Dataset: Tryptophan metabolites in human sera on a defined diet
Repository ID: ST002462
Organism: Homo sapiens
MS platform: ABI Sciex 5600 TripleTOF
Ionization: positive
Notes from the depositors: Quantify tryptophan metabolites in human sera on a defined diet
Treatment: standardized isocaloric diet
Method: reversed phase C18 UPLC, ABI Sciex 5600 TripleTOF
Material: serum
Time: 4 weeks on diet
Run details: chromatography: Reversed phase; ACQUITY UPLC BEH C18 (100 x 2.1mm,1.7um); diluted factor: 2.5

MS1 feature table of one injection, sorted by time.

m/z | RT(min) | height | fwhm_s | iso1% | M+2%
241.167 | 8.05 | 2.4e2 | 12 | - | -
239.117 | 8.05 | 2.3e2 | 21 | - | -
221.141 | 8.05 | 2.1e2 | 23 | - | -
234.117 | 8.05 | 2.1e2 | 23 | - | -
383.310 | 8.05 | 2.0e2 | 16 | - | -
105.079 | 8.05 | 1.2e2 | 25 | - | -
171.098 | 8.05 | 1.1e2 | 37 | - | -
131.979 | 8.05 | 1.0e2 | 74 | - | -
231.103 | 8.05 | 1.0e2 | 16 | - | -
161.028 | 8.05 | 1.0e2 | 57 | - | -
172.009 | 8.05 | 9.2e1 | 67 | - | -
359.337 | 8.05 | 7.9e1 | 14 | - | -
265.134 | 8.05 | 7.2e1 | 16 | - | -
133.941 | 8.05 | 7.0e1 | 39 | - | -
98.069 | 8.05 | 4.8e1 | 39 | - | -
109.110 | 8.09 | 7.9e2 | 9 | - | -
222.133 | 8.09 | 7.1e2 | 18 | - | -
155.121 | 8.09 | 5.3e2 | 9 | - | -
231.202 | 8.09 | 2.2e2 | 92 | - | -
250.207 | 8.09 | 1.4e2 | 37 | - | -
165.107 | 8.09 | 1.2e2 | 41 | - | -
187.079 | 8.09 | 1.1e2 | 78 | - | -
171.116 | 8.09 | 9.0e1 | 25 | - | -
370.395 | 8.09 | 8.9e1 | 18 | - | -
90.954 | 8.09 | 8.5e1 | 53 | - | -
327.179 | 8.09 | 8.1e1 | 18 | - | -
355.111 | 8.09 | 7.2e1 | 48 | - | -
249.139 | 8.09 | 7.2e1 | 34 | - | -
85.001 | 8.09 | 7.0e1 | 55 | - | -
59.052 | 8.09 | 6.1e1 | 74 | - | -
104.079 | 8.09 | 5.1e1 | 41 | - | -
145.943 | 8.13 | 6.9e2 | 23 | - | -
199.155 | 8.13 | 6.1e2 | 21 | - | -
98.969 | 8.13 | 5.7e2 | 37 | - | -
115.974 | 8.13 | 5.0e2 | 46 | - | -
172.151 | 8.13 | 4.7e2 | 9 | - | -
163.128 | 8.13 | 4.4e2 | 7 | - | -
341.132 | 8.13 | 4.3e2 | 11 | 19 | -
305.190 | 8.13 | 4.0e2 | 16 | - | -
213.133 | 8.13 | 3.6e2 | 7 | - | -
113.973 | 8.13 | 3.5e2 | 57 | - | -
249.215 | 8.13 | 3.4e2 | 14 | - | -
159.979 | 8.13 | 3.4e2 | 9 | - | -
209.139 | 8.13 | 3.3e2 | 16 | - | -
114.981 | 8.13 | 3.2e2 | 18 | - | -
279.188 | 8.13 | 2.7e2 | 18 | - | -
151.089 | 8.13 | 2.6e2 | 16 | - | -
117.970 | 8.13 | 1.9e2 | 28 | - | -
132.076 | 8.13 | 1.8e2 | 11 | - | -
107.094 | 8.13 | 1.7e2 | 18 | - | -
175.993 | 8.13 | 1.6e2 | 16 | - | -
97.961 | 8.13 | 1.6e2 | 37 | - | -
107.959 | 8.13 | 1.5e2 | 21 | - | -
209.099 | 8.13 | 1.5e2 | 18 | - | -
182.105 | 8.13 | 1.4e2 | 11 | - | -
140.000 | 8.13 | 1.4e2 | 9 | - | -
170.112 | 8.13 | 1.4e2 | 18 | - | -
135.056 | 8.13 | 1.2e2 | 14 | - | -
173.152 | 8.13 | 1.2e2 | 39 | - | -
150.142 | 8.13 | 1.2e2 | 23 | - | -
158.018 | 8.13 | 1.1e2 | 41 | - | -
235.158 | 8.13 | 1.1e2 | 37 | - | -
138.068 | 8.13 | 9.8e1 | 30 | - | -
207.160 | 8.13 | 9.4e1 | 23 | - | -
167.094 | 8.13 | 8.4e1 | 34 | - | -
158.097 | 8.13 | 8.0e1 | 53 | - | -
102.021 | 8.13 | 7.8e1 | 55 | - | -
178.140 | 8.13 | 7.1e1 | 28 | - | -
135.957 | 8.13 | 6.9e1 | 30 | - | -
303.916 | 8.13 | 6.2e1 | 14 | - | -
311.181 | 8.17 | 8.0e2 | 16 | - | -
181.141 | 8.17 | 3.4e2 | 9 | - | -
139.089 | 8.17 | 2.5e2 | 9 | - | -
261.158 | 8.17 | 2.5e2 | 25 | - | -
91.061 | 8.17 | 2.0e2 | 32 | - | -
285.202 | 8.17 | 1.3e2 | 16 | - | -
298.084 | 8.17 | 9.3e1 | 16 | - | -
113.045 | 8.17 | 7.4e1 | 53 | - | -
123.109 | 8.17 | 5.8e1 | 23 | - | -
186.004 | 8.17 | 4.5e1 | 23 | - | -
227.151 | 8.21 | 5.3e2 | 23 | - | -
220.154 | 8.21 | 4.0e2 | 7 | - | -
122.975 | 8.21 | 1.8e2 | 23 | - | -
136.125 | 8.21 | 8.3e1 | 44 | - | -
154.981 | 8.21 | 6.6e1 | 18 | - | -
152.122 | 8.24 | 3.1e2 | 18 | - | -
133.113 | 8.24 | 2.3e2 | 11 | - | -
191.955 | 8.24 | 6.0e1 | 32 | - | -
82.020 | 8.24 | 4.6e1 | 18 | - | -
121.112 | 8.32 | 3.0e2 | 12 | - | -
74.065 | 8.32 | 9.0e1 | 168 | - | -
214.204 | 8.32 | 7.5e1 | 21 | - | -
101.068 | 8.32 | 6.6e1 | 44 | - | -
132.113 | 8.32 | 6.3e1 | 25 | - | -
283.235 | 8.36 | 4.5e2 | 9 | - | -
449.327 | 8.36 | 4.3e2 | 18 | - | -
266.203 | 8.36 | 2.0e2 | 18 | - | -
303.171 | 8.36 | 1.8e2 | 18 | - | -
427.340 | 8.36 | 1.1e2 | 18 | - | -
444.370 | 8.36 | 7.8e1 | 14 | - | -
101.948 | 8.36 | 7.4e1 | 14 | - | -
301.246 | 8.40 | 5.6e2 | 9 | - | -
256.218 | 8.40 | 2.4e2 | 18 | - | -
191.126 | 8.40 | 1.5e2 | 23 | - | -
137.075 | 8.40 | 6.8e1 | 28 | - | -
325.286 | 8.44 | 4.4e2 | 11 | - | -
309.262 | 8.44 | 4.4e2 | 16 | - | -
236.965 | 8.44 | 3.1e2 | 21 | - | -
305.193 | 8.44 | 2.6e2 | 11 | - | -
353.357 | 8.44 | 2.3e2 | 53 | - | -
183.123 | 8.44 | 1.8e2 | 16 | - | -
118.948 | 8.44 | 1.6e2 | 16 | - | -
167.122 | 8.44 | 1.6e2 | 32 | - | -
235.119 | 8.44 | 1.5e2 | 11 | - | -
223.155 | 8.44 | 1.4e2 | 16 | - | -
125.997 | 8.44 | 1.4e2 | 16 | - | -
144.078 | 8.44 | 1.3e2 | 16 | - | -
110.018 | 8.44 | 1.3e2 | 7 | - | -
112.085 | 8.44 | 1.1e2 | 32 | - | -
166.103 | 8.44 | 1.0e2 | 39 | - | -
132.015 | 8.44 | 1.0e2 | 18 | - | -
251.153 | 8.47 | 3.0e2 | 16 | - | -
69.049 | 8.47 | 1.9e2 | 67 | - | -
265.174 | 8.47 | 5.6e1 | 18 | - | -
56.015 | 8.47 | 5.4e1 | 18 | - | -
67.031 | 8.47 | 5.3e1 | 18 | - | -
171.015 | 8.55 | 6.4e1 | 14 | - | -
327.215 | 8.59 | 3.6e2 | 11 | - | -
291.151 | 8.63 | 7.1e2 | 9 | - | -
305.105 | 8.63 | 5.3e2 | 16 | 20 | -
493.357 | 8.63 | 2.1e2 | 18 | - | -
268.319 | 8.66 | 7.0e2 | 16 | - | -
153.106 | 8.66 | 6.2e2 | 18 | - | -
355.301 | 8.66 | 6.1e2 | 18 | - | -
266.159 | 8.66 | 5.7e2 | 16 | - | -
193.142 | 8.66 | 4.3e2 | 23 | - | -
143.119 | 8.66 | 3.6e2 | 12 | - | -
135.093 | 8.66 | 3.6e2 | 12 | - | -
107.094 | 8.66 | 3.2e2 | 18 | - | -
302.106 | 8.66 | 2.5e2 | 16 | - | -
375.279 | 8.66 | 2.4e2 | 16 | 31 | -
304.111 | 8.66 | 2.1e2 | 16 | - | -
293.170 | 8.66 | 1.9e2 | 21 | - | -
98.112 | 8.66 | 1.1e2 | 12 | - | -
212.185 | 8.70 | 7.3e2 | 14 | - | -
234.171 | 8.70 | 6.1e2 | 9 | - | -
165.143 | 8.74 | 8.6e2 | 9 | - | -
139.124 | 8.74 | 8.1e2 | 12 | - | -
147.130 | 8.74 | 7.5e2 | 16 | - | -
268.220 | 8.74 | 6.0e2 | 14 | - | -
273.199 | 8.74 | 6.0e2 | 21 | - | -
95.092 | 8.74 | 5.6e2 | 12 | - | -
81.075 | 8.74 | 4.6e2 | 12 | - | -
127.122 | 8.74 | 4.5e2 | 7 | - | -
308.218 | 8.74 | 4.5e2 | 7 | - | -
121.111 | 8.74 | 4.1e2 | 12 | - | -
284.217 | 8.74 | 4.1e2 | 23 | - | -
306.201 | 8.74 | 4.0e2 | 12 | - | -
195.122 | 8.74 | 2.2e2 | 25 | - | -
355.152 | 8.74 | 1.2e2 | 14 | - | -
351.344 | 8.74 | 9.2e1 | 34 | - | -
156.120 | 8.74 | 6.6e1 | 21 | - | -
143.048 | 8.74 | 6.2e1 | 39 | - | -
59.053 | 8.74 | 5.9e1 | 25 | - | -
225.171 | 8.78 | 2.8e2 | 14 | - | -
366.276 | 8.78 | 2.4e2 | 16 | - | -
292.154 | 8.78 | 1.8e2 | 16 | - | -
272.174 | 8.78 | 1.8e2 | 16 | - | -
263.156 | 8.78 | 1.6e2 | 12 | - | -
93.077 | 8.78 | 1.1e2 | 41 | - | -
346.297 | 8.82 | 1.3e2 | 23 | - | -
268.131 | 8.86 | 1.0e2 | 23 | - | -
155.096 | 8.86 | 8.7e1 | 55 | - | -
145.064 | 8.86 | 7.7e1 | 23 | - | -
169.138 | 8.89 | 2.7e2 | 14 | - | -
235.195 | 8.89 | 2.5e2 | 14 | - | -
170.135 | 8.89 | 2.2e2 | 18 | - | -
161.028 | 8.89 | 1.0e2 | 34 | - | -
208.154 | 8.89 | 8.6e1 | 21 | - | -
116.984 | 8.89 | 7.6e1 | 21 | - | -
158.018 | 8.89 | 7.2e1 | 21 | - | -
124.976 | 8.93 | 7.5e2 | 30 | - | -
98.969 | 8.93 | 7.1e2 | 28 | - | -
172.150 | 8.93 | 5.3e2 | 16 | - | -
209.137 | 8.93 | 4.6e2 | 16 | - | -
219.197 | 8.93 | 4.0e2 | 28 | - | -
236.964 | 8.93 | 3.6e2 | 25 | - | -
213.136 | 8.93 | 3.2e2 | 18 | - | -
199.117 | 8.93 | 3.1e2 | 9 | - | -
190.952 | 8.93 | 2.9e2 | 34 | - | -
99.977 | 8.93 | 2.5e2 | 25 | - | -
221.176 | 8.93 | 2.2e2 | 51 | - | -
114.981 | 8.93 | 2.2e2 | 28 | - | -
327.116 | 8.93 | 2.0e2 | 32 | - | -
249.137 | 8.93 | 1.9e2 | 23 | - | -
241.133 | 8.93 | 1.8e2 | 7 | - | -
197.138 | 8.93 | 1.8e2 | 18 | - | -
231.204 | 8.93 | 1.7e2 | 16 | - | -
129.080 | 8.93 | 1.6e2 | 28 | - | -
136.124 | 8.93 | 1.6e2 | 25 | - | -
